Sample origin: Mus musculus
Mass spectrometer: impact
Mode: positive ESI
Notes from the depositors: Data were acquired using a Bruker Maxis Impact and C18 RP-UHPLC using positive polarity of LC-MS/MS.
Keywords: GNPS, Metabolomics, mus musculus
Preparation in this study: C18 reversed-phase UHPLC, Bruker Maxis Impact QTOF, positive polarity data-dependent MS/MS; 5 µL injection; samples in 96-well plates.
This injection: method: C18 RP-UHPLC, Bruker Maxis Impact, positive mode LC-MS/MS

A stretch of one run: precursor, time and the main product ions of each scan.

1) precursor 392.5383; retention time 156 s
<pre>
244.1698/100.0
147.1154/44.7
129.1047/36.4
110.0730/34.4
218.0960/27.3
70.0673/26.8
120.0828/26.5
130.0886/22.5
217.1362/20.7
84.0825/20.3
236.1069/18.0
226.1587/17.7
188.0851/15.8
245.1209/14.9
245.1718/13.1
104.0548/11.3
216.0798/11.0
254.1183/7.9
246.0917/7.7
202.1020/7.7
123.0583/7.6
374.1896/7.4
102.0578/6.9
313.1919/6.8
372.2664/6.6
95.0621/6.5
86.0981/6.5
175.0908/6.4
237.1252/6.4
276.1512/6.3
223.1171/6.1
344.1771/5.9
152.0840/5.9
264.1030/5.7
200.0857/5.3
207.1156/5.3
</pre>

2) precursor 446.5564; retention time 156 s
<pre>
136.0775/100.0
244.1688/84.4
129.1037/65.1
147.1137/51.3
110.0745/35.1
84.0836/33.5
217.1375/31.4
130.0880/29.5
86.0990/28.4
198.0906/24.1
126.0560/21.6
120.0822/20.7
322.1823/19.1
245.1730/18.8
70.0677/17.6
84.0463/17.1
202.0996/16.0
201.1270/15.9
344.1742/15.5
175.1221/15.4
216.0855/15.4
218.0963/14.7
245.1353/14.6
179.0376/14.1
188.0836/14.1
72.0834/13.9
188.1062/13.8
185.0986/13.6
316.1690/13.0
123.0571/12.7
297.1629/12.1
170.0949/12.0
279.1382/12.0
226.1584/11.9
235.1449/11.7
352.1948/11.7
</pre>

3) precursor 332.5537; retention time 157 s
<pre>
129.1048/100.0
120.0836/48.6
84.0835/35.3
258.1502/32.4
216.1384/28.5
70.0676/27.1
257.1669/25.4
136.0779/24.7
147.1169/22.6
244.1692/21.7
130.0878/20.5
315.2104/20.4
254.1537/18.8
198.1273/18.0
86.0991/14.7
226.1231/14.1
267.1772/13.1
256.1680/13.0
137.0816/12.3
270.1849/12.3
297.1992/12.2
130.1067/10.9
115.0871/9.9
210.1652/9.5
153.1067/9.0
197.1681/8.6
110.0734/8.6
181.1011/8.2
239.1568/8.1
72.0830/7.9
240.1396/7.5
181.1384/7.4
175.0937/6.9
183.1524/6.6
139.0884/6.6
103.0576/6.6
</pre>

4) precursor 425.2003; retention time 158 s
<pre>
414.2543/100.0
233.1329/51.3
397.2272/40.5
143.1207/36.5
136.0779/28.0
264.1278/27.6
415.2569/21.9
300.1723/20.4
226.1236/19.7
282.1608/16.6
380.2010/14.7
70.0672/13.6
389.1796/13.4
283.1465/12.0
341.1562/11.3
198.1278/11.0
130.0886/10.7
261.1284/10.6
317.1991/10.5
241.1232/9.3
172.1117/8.4
398.2296/8.3
189.1383/8.2
115.0887/7.8
234.1365/7.1
265.1320/6.0
266.1196/4.8
72.0831/4.4
171.1155/4.2
246.1165/4.1
198.0959/4.1
116.0729/4.1
301.1736/4.0
390.1815/3.9
120.0836/3.9
144.1233/3.8
</pre>

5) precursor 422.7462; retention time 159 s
<pre>
414.2547/100.0
233.1331/47.8
397.2275/43.4
143.1208/40.6
136.0783/30.0
415.2572/23.6
300.1728/21.5
226.1233/21.2
282.1616/18.8
264.1283/18.2
70.0678/16.0
380.2016/13.8
283.1463/12.7
198.1272/11.5
130.0887/11.1
317.1999/10.4
261.1288/10.2
398.2304/9.6
115.0889/9.5
234.1358/8.7
241.1232/8.6
389.1795/8.4
172.1120/8.3
189.1389/8.2
341.1571/8.0
72.0831/7.0
266.1198/4.8
144.1239/4.7
171.1161/4.4
258.1497/4.4
301.1749/4.0
265.1334/3.8
337.6910/3.5
372.2321/3.5
120.0828/3.4
416.2593/3.2
</pre>

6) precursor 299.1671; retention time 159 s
<pre>
120.0831/100.0
287.1560/20.0
103.0565/16.5
121.0864/8.6
157.1114/7.4
112.0892/7.3
70.0675/5.1
185.1070/4.6
84.0469/4.4
245.1332/4.4
166.0893/4.3
228.1062/4.3
140.0841/4.1
115.0890/2.9
288.1596/2.7
98.0624/2.5
286.1565/2.5
93.0727/2.2
240.1492/2.2
270.1287/2.0
</pre>

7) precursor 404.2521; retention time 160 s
<pre>
129.1045/100.0
372.2317/52.0
258.1497/45.5
226.1230/38.7
216.1385/35.1
216.1015/33.3
257.1659/33.0
198.1277/29.0
84.0829/24.9
105.0681/24.6
275.1776/18.2
130.0883/15.8
337.1951/15.7
147.1154/15.4
70.0679/15.0
169.1354/14.2
115.0896/14.1
86.0984/13.9
303.1358/12.0
181.0646/10.8
373.2346/10.2
120.0826/9.2
84.0468/9.1
130.1055/8.9
126.0578/8.7
199.0743/8.4
240.1395/8.2
129.0694/8.0
197.1316/8.0
239.1553/7.8
230.1445/7.7
297.1963/7.2
188.1058/6.7
152.1460/6.5
136.0786/6.4
259.1534/6.2
</pre>

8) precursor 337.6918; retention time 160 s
<pre>
120.0832/100.0
129.1046/76.1
136.0779/69.8
203.1076/56.4
110.0741/52.0
84.0827/37.6
70.0676/37.5
130.0898/36.0
86.0981/33.3
84.0478/32.2
231.1017/30.9
140.0735/30.2
147.1152/27.9
146.1214/21.2
226.1208/16.8
185.0941/15.5
241.1229/15.5
282.1637/15.4
101.0742/14.4
244.1716/13.5
126.0585/13.3
198.0872/13.1
199.0749/13.1
116.0725/13.0
233.1351/13.0
91.0554/13.0
115.0901/12.4
198.1280/12.3
216.1029/12.0
132.0831/11.8
187.1484/11.4
244.1331/10.9
143.1199/10.7
181.1011/10.5
300.1651/10.2
217.1372/10.0
</pre>

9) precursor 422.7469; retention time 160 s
<pre>
414.2551/100.0
264.1290/74.9
136.0785/53.3
233.1336/52.1
397.2281/43.7
143.1212/42.9
389.1798/34.3
341.1571/32.6
226.1234/24.6
415.2576/24.2
300.1734/23.7
70.0677/22.8
282.1611/21.1
246.1237/18.5
130.0888/16.0
283.1473/15.9
380.2016/14.2
198.1276/13.2
247.1148/12.8
115.0890/12.4
241.1236/12.1
120.0834/12.0
317.2005/11.6
198.0956/11.0
261.1289/10.4
202.0901/10.1
398.2309/10.0
265.1330/9.9
189.1386/9.5
116.0731/9.4
72.0836/9.0
172.1120/9.0
234.1373/7.9
263.1436/7.7
266.1204/6.3
407.1906/5.5
</pre>

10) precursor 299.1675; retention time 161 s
<pre>
120.0833/100.0
103.0567/15.2
287.1561/13.9
121.0862/8.3
112.0893/7.1
157.1116/5.7
166.0894/4.4
70.0679/4.2
185.1080/4.1
140.0856/3.3
228.1082/3.3
245.1349/3.2
84.0463/3.2
98.0622/3.0
288.1586/2.4
217.1376/2.2
115.0882/2.2
240.1517/2.1
</pre>

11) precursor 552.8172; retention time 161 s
<pre>
372.2322/100.0
263.1808/75.7
480.2559/72.5
216.1279/58.6
311.2036/53.5
212.1326/44.8
169.1372/43.6
450.2449/42.7
291.1770/42.3
226.1235/41.5
429.7671/37.0
293.1924/35.9
230.1440/31.6
550.3454/31.3
462.2452/31.0
198.1210/28.0
321.1881/26.7
197.1327/24.3
185.1692/22.6
150.0953/21.0
481.2581/20.9
373.2360/19.5
234.1385/19.2
265.1966/18.4
430.2689/18.1
182.1211/17.7
275.1783/17.0
339.1986/17.0
180.1054/16.6
329.2132/16.1
337.1948/15.8
255.1392/15.3
258.1501/14.3
164.1099/14.1
129.1049/14.0
264.1841/13.6
</pre>

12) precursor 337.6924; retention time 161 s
<pre>
120.0835/100.0
303.1831/66.9
244.1341/65.7
286.1575/61.4
143.1207/58.0
175.1222/51.6
136.0780/46.3
147.0794/44.2
227.1066/38.3
130.0660/37.6
70.0671/35.4
175.0918/32.7
268.1469/30.2
258.1889/30.0
110.0735/27.6
129.1047/25.7
243.1551/25.4
86.0975/23.5
269.1321/22.7
233.1354/22.0
172.0803/22.0
116.0736/20.9
200.0753/20.9
203.1045/20.8
84.0474/20.2
234.1315/19.5
91.0564/19.3
154.0651/19.0
144.1025/17.3
217.1025/17.0
103.0564/16.1
271.1486/16.0
231.1008/15.9
185.0979/14.6
287.1602/14.1
261.1292/13.9
</pre>

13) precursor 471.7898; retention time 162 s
<pre>
372.2327/100.0
216.1279/70.5
311.2039/54.5
212.1329/47.0
226.1237/46.2
169.1372/35.2
198.1210/32.2
258.1508/28.4
230.1440/26.8
263.1812/24.2
337.1946/23.3
373.2358/22.3
339.1994/21.8
275.1782/20.8
291.1768/17.2
321.1881/16.2
197.1330/16.1
129.1051/16.0
257.1664/15.9
115.0893/14.5
293.1924/14.3
185.1690/14.3
70.0678/13.9
180.1061/13.0
265.1969/12.9
329.2146/12.4
182.1215/12.1
150.0945/11.6
147.1156/11.0
130.0891/10.7
234.1385/10.4
312.2070/10.3
217.1313/8.7
450.2449/8.1
84.0833/7.3
213.1348/7.1
</pre>

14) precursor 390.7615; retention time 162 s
<pre>
372.2329/100.0
258.1510/57.1
226.1236/56.3
169.1373/47.2
257.1666/37.7
185.1690/37.7
198.1284/32.3
275.1777/26.8
115.0892/23.6
86.0990/22.5
337.1949/21.5
129.1051/20.9
373.2355/19.8
70.0678/16.4
197.1329/14.4
147.1161/12.8
72.0834/11.8
240.1400/10.8
130.0891/9.5
239.1559/8.9
259.1537/7.7
244.1349/7.4
227.1257/7.2
129.0690/5.4
84.0832/5.3
170.1403/5.1
101.0735/4.7
355.2063/4.7
186.1720/4.6
338.1975/4.4
213.1644/4.4
286.1463/3.9
279.1404/3.9
276.1805/3.8
354.2217/3.7
199.1299/3.6
</pre>

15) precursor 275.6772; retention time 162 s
<pre>
136.0785/100.0
239.1553/60.7
185.1070/27.4
119.0521/19.7
112.0896/19.7
91.0565/15.1
120.0830/14.3
70.0679/11.1
180.1058/10.3
197.1321/10.2
137.0819/9.1
72.0831/9.1
115.0898/6.7
233.1334/6.7
240.1580/6.3
256.1828/6.1
143.0851/5.9
86.0990/5.3
103.0567/5.0
140.0848/4.9
175.1230/4.3
188.1116/4.0
157.1127/4.0
222.1291/4.0
138.0704/3.7
107.0523/3.6
84.0833/3.5
169.1361/3.3
125.0732/3.2
98.0627/3.2
121.0670/3.0
129.1059/2.9
141.1163/2.7
97.0793/2.7
258.1298/2.6
114.0583/2.6
</pre>

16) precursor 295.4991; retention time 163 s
<pre>
110.0737/100.0
129.1051/56.2
120.0834/51.3
176.1224/31.6
84.0833/26.6
226.1231/15.2
70.0681/13.5
84.0467/11.4
103.0572/9.8
181.0645/9.8
209.0964/6.4
166.0648/6.4
83.0633/6.1
263.1445/5.9
111.0767/5.8
93.0474/5.7
86.0988/5.6
235.1247/5.1
139.0894/4.9
139.0535/4.9
178.1386/4.6
223.1585/4.4
121.0864/4.3
207.1548/4.1
177.1261/3.8
95.0624/3.6
224.1795/3.6
233.1458/3.5
244.1343/3.3
130.1090/3.1
88.0417/3.1
184.1128/2.9
217.1378/2.9
251.1560/2.9
199.0762/2.8
234.1293/2.4
</pre>

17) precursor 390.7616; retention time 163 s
<pre>
372.2324/100.0
258.1508/73.4
226.1236/66.3
169.1372/58.8
257.1664/50.3
185.1689/42.0
198.1283/41.5
115.0892/33.9
86.0990/33.0
275.1774/31.1
129.1049/30.2
70.0679/27.1
337.1945/25.7
373.2351/20.2
72.0835/19.4
147.1157/17.5
197.1329/17.4
240.1396/14.6
130.0890/14.4
239.1556/12.8
259.1540/9.9
244.1345/9.2
84.0833/8.5
227.1255/8.4
129.0687/7.6
101.0735/7.1
170.1404/5.8
338.1974/4.9
186.1721/4.8
157.1003/4.6
213.1645/4.6
286.1456/4.5
84.0468/4.4
355.2059/4.4
199.1300/4.4
276.1803/4.3
</pre>

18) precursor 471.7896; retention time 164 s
<pre>
372.2326/100.0
216.1279/59.4
263.1813/47.7
212.1330/43.7
226.1235/42.4
311.2034/41.3
291.1768/29.9
198.1210/29.1
258.1508/26.9
373.2356/23.5
337.1944/22.0
169.1373/21.6
150.0944/21.2
230.1440/21.0
293.1920/19.2
275.1783/18.1
321.1882/16.2
339.1989/15.2
257.1663/14.8
180.1058/14.0
129.1051/13.3
197.1328/12.1
115.0890/10.6
147.1158/10.5
130.0889/10.1
329.2150/9.6
234.1384/9.4
164.1105/9.1
429.7672/9.1
264.1842/9.1
265.1963/8.6
70.0679/8.5
312.2069/8.0
217.1313/7.6
388.2315/7.5
185.1693/7.5
</pre>

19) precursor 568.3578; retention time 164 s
<pre>
372.2321/100.0
226.1237/31.4
323.2041/27.8
568.3580/25.7
373.2354/20.5
258.1502/16.8
275.1768/13.8
198.1280/12.7
371.2263/11.6
169.1374/11.4
257.1663/9.0
337.1954/7.7
197.1321/7.4
115.0888/5.4
354.2234/5.3
227.1259/5.2
129.1048/5.2
353.2162/5.1
324.2070/4.8
164.1087/4.0
389.2386/3.9
471.3017/3.7
210.1182/3.4
244.1340/3.4
147.1171/3.2
70.0676/3.0
355.2099/2.6
259.1527/2.5
276.1801/2.3
212.1324/2.2
286.1462/2.2
</pre>

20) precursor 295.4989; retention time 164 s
<pre>
110.0736/100.0
120.0836/57.6
129.1048/54.6
176.1224/35.5
84.0834/31.6
136.0789/20.2
126.0238/19.8
70.0678/17.0
226.1238/12.8
84.0474/9.5
181.0647/9.5
103.0559/8.8
86.0990/8.1
212.0078/7.7
142.0713/6.6
166.0650/6.3
178.1360/6.1
235.1241/5.9
263.1458/5.5
209.0958/5.2
111.0728/5.0
93.0462/4.8
88.0423/4.7
156.0810/4.3
130.1034/4.3
148.0902/4.1
226.0849/4.1
251.1532/4.0
95.0640/3.5
121.0851/3.3
119.0524/3.2
199.0748/3.1
138.0705/3.1
224.1819/3.1
184.1113/2.9
91.0569/2.9
</pre>

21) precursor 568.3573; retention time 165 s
<pre>
372.2327/100.0
226.1234/51.1
323.2030/43.6
568.3565/30.4
258.1490/22.8
373.2349/22.6
275.1767/17.0
371.2245/16.7
198.1271/16.1
337.1935/12.4
169.1384/11.5
129.1056/11.3
257.1667/11.1
136.0793/11.0
197.1335/9.8
115.0896/9.7
324.2066/9.2
230.1445/8.8
353.2149/8.4
193.1018/6.5
210.1153/6.4
147.1136/6.2
213.1281/6.0
196.1382/5.8
227.1249/5.8
70.0684/5.7
86.0982/5.6
164.1101/5.5
244.1342/4.6
286.1473/4.4
374.2419/4.3
285.1570/4.1
212.1328/4.1
341.2292/3.8
354.2208/3.6
240.1364/3.5
</pre>

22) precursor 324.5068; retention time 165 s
<pre>
110.0737/100.0
120.0833/59.7
235.1238/52.2
207.1282/41.6
217.1127/15.4
166.0648/13.4
162.1058/9.4
166.0896/9.0
103.0565/8.1
236.1267/6.6
111.0764/6.0
121.0865/5.9
86.0988/4.9
208.1303/4.1
70.0673/3.8
138.0691/3.7
191.1331/3.6
290.1603/3.1
83.0628/3.0
189.1149/3.0
93.0475/2.9
223.1596/2.8
263.1195/2.6
234.1400/2.5
136.0790/2.5
218.1150/2.4
251.1555/2.3
219.1284/2.0
</pre>

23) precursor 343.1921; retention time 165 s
<pre>
110.0737/100.0
258.1863/47.6
144.1048/41.7
161.1318/35.3
120.0829/20.3
129.1049/19.8
84.0832/16.6
70.0677/16.3
266.1669/10.6
217.1370/10.0
155.0964/8.8
313.1935/7.4
111.0757/7.0
341.1892/6.9
139.1252/6.5
240.1355/6.5
259.1891/5.8
248.1547/5.7
249.1375/5.6
201.1272/5.6
143.1189/5.5
168.1165/5.0
184.1118/4.9
181.1384/4.4
84.0468/4.3
104.0547/4.1
274.1570/3.9
203.1219/3.8
226.1329/3.6
296.1676/3.6
86.0984/3.6
182.1148/3.5
145.1080/3.5
175.1062/3.5
226.1609/3.4
231.1300/3.4
</pre>

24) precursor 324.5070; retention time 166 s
<pre>
110.0737/100.0
120.0833/55.8
235.1238/47.0
207.1282/36.5
217.1130/14.4
166.0645/11.6
162.1057/9.3
103.0565/8.1
166.0893/6.5
236.1264/6.2
111.0763/5.9
121.0861/5.2
86.0986/4.4
208.1315/4.2
70.0676/4.1
93.0469/3.9
138.0684/3.5
83.0630/3.4
136.0783/2.7
191.1327/2.7
223.1597/2.4
189.1156/2.4
290.1608/2.3
251.1557/2.2
234.1390/2.2
263.1187/2.0
</pre>

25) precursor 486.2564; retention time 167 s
<pre>
235.1237/100.0
110.0735/87.1
354.1749/60.9
207.1275/42.1
166.0643/19.3
372.1862/16.0
236.1267/15.7
355.1775/12.6
290.1581/12.3
183.1166/10.2
166.0892/9.6
251.1554/9.4
217.1129/9.3
253.1237/8.6
182.1326/8.5
223.1599/8.5
469.2395/8.1
120.0839/7.8
242.1547/7.8
200.1431/7.7
326.1790/6.8
243.1386/6.6
441.2444/6.3
111.0761/6.2
348.2101/5.9
162.1053/5.9
208.1306/5.6
86.0989/5.4
304.1566/4.8
338.1885/4.4
228.1388/4.3
138.0692/4.3
210.1279/4.2
197.1335/3.8
373.1895/3.3
221.1273/3.3
</pre>

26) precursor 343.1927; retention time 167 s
<pre>
110.0732/100.0
144.1041/46.8
161.1312/40.6
258.1864/36.1
120.0831/33.6
129.1043/31.4
84.0829/25.7
70.0669/14.1
136.0789/12.5
341.1920/11.0
266.1647/10.2
86.0993/10.0
155.0958/8.1
249.1379/7.5
248.1550/7.3
143.1179/7.2
217.1379/6.6
104.0572/6.5
116.0726/6.2
313.1969/6.0
226.1315/5.8
184.1098/5.6
296.1665/5.6
84.0455/5.5
231.1288/5.2
121.0842/5.1
112.0821/4.9
199.1843/4.9
259.1902/4.8
204.1185/4.8
186.1329/4.5
111.0767/4.5
235.1275/4.4
245.1323/4.3
127.0915/4.2
203.1308/4.2
</pre>

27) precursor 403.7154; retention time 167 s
<pre>
230.1433/100.0
136.0785/27.3
212.1335/21.3
129.1052/19.6
175.1234/18.1
120.0823/14.7
110.0730/14.6
369.2058/13.2
233.1335/12.0
164.1108/11.9
231.1467/11.8
323.2033/10.4
130.0895/10.2
387.2133/9.8
257.1675/9.6
240.1382/9.3
86.0986/9.1
261.1283/8.1
235.1479/7.8
194.1233/7.6
235.1254/6.8
321.1821/6.6
248.1542/6.0
70.0667/6.0
239.1556/5.8
165.0568/5.5
353.2105/5.4
158.0959/5.3
263.1415/5.2
213.1342/5.1
72.0835/4.7
84.0824/4.6
207.1247/4.6
116.0735/4.6
115.0896/4.5
228.1402/4.4
</pre>

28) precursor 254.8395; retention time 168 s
<pre>
120.0832/100.0
110.0737/62.5
84.0831/42.3
129.1048/35.9
86.0988/23.2
103.0566/16.8
130.0683/14.3
130.0883/11.2
175.0904/8.9
91.0561/8.5
121.0863/8.3
172.0793/7.1
235.1249/6.9
147.1156/5.8
70.0676/5.4
83.0626/4.7
144.0835/4.6
93.0471/4.5
178.1376/4.2
166.0651/4.1
88.0419/3.6
234.1284/3.0
200.0752/3.0
189.1055/2.6
87.0575/2.6
217.1042/2.6
243.1547/2.6
252.1750/2.4
141.1044/2.3
111.0782/2.3
131.0519/2.3
205.1388/2.3
182.0640/2.3
183.1162/2.3
85.0856/2.1
139.0887/2.1
</pre>

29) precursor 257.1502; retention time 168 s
<pre>
110.0738/100.0
120.0832/77.8
84.0831/29.7
86.0989/22.1
129.1049/19.8
103.0567/15.8
235.1242/10.3
130.0680/9.9
70.0678/8.0
166.0645/7.3
91.0565/7.3
121.0866/7.1
178.1381/6.3
130.0891/6.3
111.0762/5.5
83.0629/5.2
234.1289/5.0
93.0467/4.9
175.0898/4.7
172.0790/4.3
144.0831/3.2
251.1558/3.2
138.0686/3.1
147.1152/3.1
188.1471/2.9
217.1111/2.8
190.1378/2.5
95.0627/2.2
87.0579/2.1
88.0416/2.1
</pre>

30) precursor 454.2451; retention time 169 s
<pre>
436.2403/100.0
266.1296/81.6
110.0734/80.5
323.1528/80.1
408.2449/55.5
155.0954/54.9
305.1424/39.5
226.1228/33.4
249.1039/31.7
229.1233/30.6
186.1162/29.1
437.2430/26.8
372.2319/26.6
183.1175/25.7
115.0880/24.9
120.0826/22.7
263.1801/22.3
118.0885/21.4
186.0946/17.5
70.0679/17.2
84.0465/16.9
288.1153/16.3
136.0774/15.0
204.1270/13.9
102.0575/13.9
324.1568/13.0
198.1273/12.6
72.0839/12.5
291.1758/12.5
409.2472/12.2
299.1794/11.5
150.0960/11.3
267.1339/11.1
129.1046/10.0
258.1494/9.6
248.1188/9.5
</pre>

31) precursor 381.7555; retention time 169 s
<pre>
129.1046/100.0
120.0832/80.0
234.1281/74.5
86.0987/46.4
84.0832/40.3
275.2126/26.2
183.1161/24.4
217.1011/21.9
175.0906/17.6
262.1246/16.0
130.0679/15.8
130.0879/14.6
141.1047/14.3
147.1158/13.8
235.1309/10.6
130.1070/8.5
258.1864/8.5
242.1913/8.3
233.1693/8.2
211.1122/8.1
138.0940/7.4
189.1045/7.2
375.2120/7.2
121.0861/7.2
228.1396/7.1
172.0779/6.8
245.0972/6.7
257.2026/5.9
194.0835/5.6
200.1432/5.5
175.1226/5.5
155.1238/5.0
136.0782/4.7
200.0752/4.0
316.1740/4.0
252.1743/3.9
</pre>

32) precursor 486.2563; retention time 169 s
<pre>
235.1234/100.0
110.0737/88.8
354.1749/58.6
207.1281/41.5
127.0892/32.4
129.1050/30.5
175.0936/20.9
166.0649/16.7
136.0786/15.9
372.1853/14.8
355.1769/13.6
217.1180/12.6
236.1259/12.6
290.1578/12.5
120.0836/12.4
86.0984/10.3
245.0822/10.3
253.1238/9.0
251.1552/8.5
166.0896/8.5
469.2398/8.2
441.2481/7.9
348.2092/7.6
223.1596/7.6
162.1050/7.2
201.1277/6.2
261.0957/5.8
208.1309/5.7
111.0764/5.5
104.0554/5.3
326.1783/5.0
217.0871/4.9
84.0831/4.7
304.1552/4.3
260.1115/4.3
70.0676/4.2
</pre>

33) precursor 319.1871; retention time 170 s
<pre>
120.0834/100.0
129.1050/28.5
103.0565/14.9
84.0832/9.6
121.0865/8.6
226.1238/6.0
130.0889/4.7
147.1161/4.5
218.1547/3.3
209.0965/3.1
130.1078/2.5
244.1342/2.4
157.0642/2.2
</pre>

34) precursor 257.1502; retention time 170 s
<pre>
110.0739/100.0
120.0833/51.8
86.0989/18.4
84.0833/15.4
103.0564/10.2
129.1053/9.0
166.0657/8.2
70.0677/7.6
235.1241/6.8
93.0474/5.9
83.0630/5.6
178.1379/5.6
111.0760/5.4
130.0901/4.3
91.0564/4.3
121.0851/4.2
130.0677/3.8
234.1314/3.6
138.0691/2.8
95.0619/2.7
217.1092/2.7
175.0899/2.5
88.0421/2.1
</pre>

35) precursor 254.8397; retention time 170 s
<pre>
110.0735/100.0
120.0835/82.0
86.0985/26.6
84.0835/26.1
129.1046/22.5
103.0565/12.9
130.0693/10.4
70.0677/9.8
235.1251/9.1
83.0634/8.6
178.1381/8.2
166.0644/7.7
93.0475/7.3
91.0558/6.6
175.0902/6.4
121.0864/6.2
130.0889/6.1
234.1269/4.4
144.0830/4.3
147.1168/3.9
172.0781/3.9
95.0622/3.8
111.0791/3.8
217.1112/3.4
138.0716/2.9
81.0477/2.8
190.1377/2.7
85.0883/2.6
87.0560/2.5
70.0313/2.3
119.0740/2.2
182.0636/2.1
69.0727/2.0
82.0556/2.0
</pre>

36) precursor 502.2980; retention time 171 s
<pre>
173.1322/100.0
223.1604/74.9
110.0739/65.7
201.1275/61.6
251.1561/46.0
243.1406/42.7
242.1561/40.5
129.1044/23.9
178.1377/22.4
86.0989/21.6
197.1333/21.6
173.0965/21.4
233.1547/21.4
215.1438/21.3
272.1664/19.4
132.1053/16.8
145.1016/15.2
101.0733/13.2
240.1019/10.5
138.0689/10.4
226.1231/10.3
84.0833/9.5
286.1830/9.1
230.1440/8.9
224.1622/8.9
252.1577/8.7
84.0468/8.4
174.1353/8.3
260.1645/8.1
187.1497/7.7
129.0678/7.7
485.2571/7.4
198.1290/7.3
290.1701/7.2
338.1861/7.1
102.0580/7.0
</pre>

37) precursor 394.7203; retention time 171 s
<pre>
241.1348/100.0
286.1574/83.8
371.2490/82.1
258.1619/48.6
269.1305/38.9
132.1048/37.1
86.0990/35.7
102.0575/30.6
84.0470/29.3
197.1327/27.6
112.0897/26.9
243.1397/24.6
199.1122/21.8
157.1119/18.5
227.1078/17.7
372.2518/17.4
242.1375/13.2
354.2219/12.7
287.1600/11.6
140.0845/9.4
215.1436/8.7
382.2184/8.0
70.0680/7.7
226.1235/7.6
130.0525/7.3
259.1643/6.5
181.1015/5.7
381.2335/5.5
115.0889/5.3
270.1324/5.0
285.1735/4.8
198.1332/4.2
241.0872/4.1
244.1409/4.1
209.0970/3.5
225.1293/3.5
</pre>

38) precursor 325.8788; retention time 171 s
<pre>
129.1050/100.0
136.0785/78.4
175.1227/35.7
110.0739/27.2
84.0833/22.1
230.1549/21.5
274.1937/18.8
70.0679/17.0
233.1338/16.3
120.0835/15.4
235.1480/15.4
256.1710/15.0
158.0958/13.2
257.1671/13.0
235.1259/11.7
86.0991/11.3
130.1048/9.6
116.0733/9.5
207.1284/9.0
210.1645/8.9
212.1444/8.6
142.1005/8.0
137.0816/7.5
311.2149/7.4
119.0516/6.5
72.0834/6.4
91.0570/5.4
261.1289/5.4
254.1557/5.3
183.1531/4.9
281.1916/4.8
181.1369/4.2
217.1132/4.2
294.1882/4.2
270.1872/4.1
115.0888/4.1
</pre>

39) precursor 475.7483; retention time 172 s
<pre>
132.1045/100.0
243.1394/81.7
225.0922/78.1
136.0786/77.0
197.1325/64.6
86.0990/58.1
102.0576/52.7
386.2484/41.8
84.0471/34.5
216.1276/32.2
197.0968/30.0
169.1373/27.3
338.1790/27.1
311.2036/25.9
394.1810/25.6
212.1323/21.4
226.1230/20.5
129.1047/19.2
364.1692/18.1
449.2606/17.9
430.2021/17.8
198.1232/17.3
376.1707/16.6
272.1668/15.1
181.1012/15.1
130.0524/14.3
240.1399/14.1
269.1303/13.8
224.0987/13.8
349.1579/13.7
265.1356/13.7
206.0856/13.4
230.1442/13.0
244.1422/12.8
351.2105/12.5
412.1924/11.7
</pre>

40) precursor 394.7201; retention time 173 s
<pre>
241.1348/100.0
286.1575/83.7
371.2485/75.8
258.1617/49.8
269.1304/37.4
132.1050/37.0
86.0989/36.5
84.0469/32.7
102.0573/30.9
112.0895/29.9
197.1327/27.0
243.1396/22.9
199.1119/21.5
227.1081/19.7
157.1115/18.8
372.2511/16.2
242.1372/13.2
287.1593/12.2
140.0845/11.3
354.2217/11.3
226.1239/9.1
70.0679/8.8
215.1444/8.7
110.0739/8.4
129.1055/8.1
382.2188/7.6
130.0524/7.5
181.1010/6.7
259.1648/6.3
115.0893/5.8
270.1331/5.8
381.2344/4.9
285.1729/4.9
136.0784/4.6
198.1317/4.1
241.0885/3.9
</pre>
